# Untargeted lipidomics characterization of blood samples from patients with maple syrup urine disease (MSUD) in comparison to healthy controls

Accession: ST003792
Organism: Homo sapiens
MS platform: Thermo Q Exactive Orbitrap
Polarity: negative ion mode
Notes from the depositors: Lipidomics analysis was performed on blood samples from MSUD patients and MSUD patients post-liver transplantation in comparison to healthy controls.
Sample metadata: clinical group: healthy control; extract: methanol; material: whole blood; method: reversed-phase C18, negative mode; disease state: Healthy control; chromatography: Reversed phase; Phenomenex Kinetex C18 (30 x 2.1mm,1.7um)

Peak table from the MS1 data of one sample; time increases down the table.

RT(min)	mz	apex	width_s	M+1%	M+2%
2.16	684.4089	1.1e5	2	-	-
2.16	439.2734	7.2e4	3	-	-
2.16	517.3897	5.2e4	3	35	-
2.16	437.2677	4.3e4	2	-	-
2.16	483.3000	4.2e4	3	-	-
2.16	538.3141	3.8e4	2	-	-
2.16	301.1659	3.6e4	6	-	-
2.16	418.3257	3.1e4	19	-	-
2.16	566.3677	3.0e4	3	-	-
2.16	886.5450	2.8e4	8	-	-
2.16	1051.5664	2.3e4	2	-	-
2.16	189.0760	2.2e4	10	-	-
2.16	233.1028	2.0e4	8	-	-
2.16	223.1335	1.8e4	15	-	-
2.16	219.0506	1.2e4	7	-	-
2.17	473.2825	2.0e5	3	33	-
2.17	947.6107	1.2e5	2	53	-
2.17	640.3471	8.1e4	3	-	-
2.17	608.3206	7.4e4	2	24	-
2.17	460.2837	6.8e4	3	-	-
2.17	729.3841	6.4e4	3	64	-
2.17	381.2468	2.3e4	13	-	-
2.17	1077.5790	2.3e4	4	-	-
2.17	283.1914	1.4e4	4	-	-
2.18	534.2815	1.1e5	2	20	-
2.18	1279.9967	6.6e4	2	-	-
2.18	779.4653	5.6e4	2	54	-
2.18	748.5502	4.2e4	2	-	-
2.18	419.3168	4.0e4	10	-	-
2.18	888.5597	3.0e4	6	43	-
2.18	270.2519	2.8e4	12	-	-
2.18	331.2644	2.7e4	7	-	-
2.18	383.3167	2.3e4	7	-	-
2.18	594.2906	2.2e4	4	-	-
2.18	757.5100	2.0e4	3	-	-
2.18	259.0822	1.6e4	7	-	-
2.18	275.1138	1.5e4	13	-	-
2.18	325.1946	1.4e4	5	-	-
2.18	311.1590	1.2e4	5	-	-
2.19	335.2203	1.3e5	3	17	-
